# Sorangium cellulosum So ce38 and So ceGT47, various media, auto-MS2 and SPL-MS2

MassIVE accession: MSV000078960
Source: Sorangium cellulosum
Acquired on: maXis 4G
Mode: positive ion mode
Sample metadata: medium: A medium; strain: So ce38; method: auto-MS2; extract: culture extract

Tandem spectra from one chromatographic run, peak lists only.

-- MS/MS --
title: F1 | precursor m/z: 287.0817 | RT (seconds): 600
Product m/z,norm. int.
287.082,1.00
270.278,0.08
170.025,0.05

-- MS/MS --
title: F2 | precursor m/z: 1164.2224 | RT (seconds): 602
Product m/z,norm. int.
321.154,1.00
199.170,0.58
271.117,0.49
217.180,0.42
377.253,0.25
289.128,0.22
307.138,0.19
253.107,0.17
322.157,0.16
431.191,0.10
272.119,0.09
309.206,0.08
257.102,0.07
218.182,0.07
285.132,0.07
467.212,0.06
303.146,0.05
200.173,0.05
239.092,0.05
363.236,0.05
481.230,0.05
417.173,0.05

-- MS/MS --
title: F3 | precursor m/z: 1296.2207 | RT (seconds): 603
Product m/z,norm. int.
321.154,1.00
271.117,0.39
307.138,0.32
217.180,0.31
377.253,0.31
439.180,0.28
199.169,0.28
322.157,0.19
253.107,0.13
467.211,0.13
289.128,0.12
257.102,0.12
431.190,0.11
275.113,0.10
243.085,0.09
293.123,0.09
378.257,0.08
453.194,0.08
363.237,0.06
481.228,0.06
200.173,0.06
239.091,0.06

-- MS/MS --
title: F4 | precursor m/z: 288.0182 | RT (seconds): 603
Product m/z,norm. int.
270.279,1.00
271.280,0.18

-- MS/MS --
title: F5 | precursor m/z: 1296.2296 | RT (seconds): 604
Product m/z,norm. int.
321.154,1.00
271.118,0.39
217.180,0.32
439.180,0.30
307.138,0.27
377.253,0.23
1163.604,0.21
199.169,0.20
253.107,0.18
322.156,0.16
289.129,0.15
1164.616,0.12
431.191,0.12
481.224,0.11
293.123,0.10
275.112,0.10
272.121,0.10
245.102,0.09
467.210,0.09
453.197,0.09
378.257,0.07
257.102,0.07

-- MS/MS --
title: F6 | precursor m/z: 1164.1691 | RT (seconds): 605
Product m/z,norm. int.
321.153,1.00
271.117,0.50
199.170,0.49
217.179,0.38
307.140,0.26
377.252,0.22
289.129,0.19
253.107,0.14
161.081,0.11
467.209,0.11
245.103,0.11
322.157,0.10
363.240,0.10
218.184,0.09
431.190,0.08
200.174,0.08
257.102,0.08
417.171,0.08
239.088,0.07
346.165,0.07
378.258,0.07
413.178,0.07

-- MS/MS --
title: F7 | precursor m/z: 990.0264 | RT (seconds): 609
Product m/z,norm. int.
321.154,1.00
171.138,0.51
271.117,0.44
189.149,0.26
349.221,0.26
322.157,0.19
281.174,0.12
289.127,0.12
172.141,0.11
161.082,0.10
439.355,0.09
303.143,0.09
350.225,0.06
285.132,0.06
431.188,0.05
282.176,0.04
331.211,0.04
217.107,0.04
481.224,0.04
253.106,0.04
259.119,0.04
272.120,0.03

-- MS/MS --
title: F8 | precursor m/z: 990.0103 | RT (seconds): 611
Product m/z,norm. int.
321.154,1.00
171.139,0.40
349.221,0.37
271.117,0.29
281.175,0.21
189.149,0.19
322.158,0.17
161.082,0.09
303.144,0.08
172.141,0.08
829.441,0.07
830.443,0.07
253.107,0.06
350.227,0.05
217.108,0.05
289.128,0.05
323.161,0.05
227.094,0.05
272.122,0.04
257.100,0.03
941.507,0.03
225.111,0.03

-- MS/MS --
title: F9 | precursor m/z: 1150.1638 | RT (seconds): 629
Product m/z,norm. int.
321.154,1.00
349.221,0.37
171.138,0.27
322.157,0.22
271.118,0.21
189.149,0.19
350.224,0.10
481.226,0.06
289.128,0.06
281.174,0.05
161.082,0.05
303.143,0.05
253.108,0.04
272.122,0.04
285.132,0.03
509.295,0.03
441.248,0.03
259.119,0.03
331.210,0.03
413.180,0.03
463.216,0.03
829.441,0.02

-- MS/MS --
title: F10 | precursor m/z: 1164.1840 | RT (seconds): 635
Product m/z,norm. int.
321.154,1.00
199.169,0.64
271.117,0.56
217.180,0.50
307.139,0.37
253.107,0.26
377.253,0.26
322.157,0.23
289.128,0.20
431.192,0.12
467.210,0.12
272.122,0.08
239.092,0.08
218.184,0.08
200.173,0.07
481.225,0.07
378.258,0.07
309.206,0.07
257.102,0.07
303.145,0.06
245.101,0.06
363.237,0.06

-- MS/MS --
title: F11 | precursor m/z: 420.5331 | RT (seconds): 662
Product m/z,norm. int.
303.232,1.00
304.235,0.22
175.149,0.18
189.166,0.09
187.150,0.06
215.180,0.06
378.260,0.06
176.153,0.06
147.118,0.05
193.123,0.05
320.259,0.05

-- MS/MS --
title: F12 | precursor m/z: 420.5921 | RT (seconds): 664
Product m/z,norm. int.
303.232,1.00
304.235,0.31
175.148,0.23
147.118,0.13
320.257,0.08
195.139,0.04
277.215,0.04
189.164,0.03
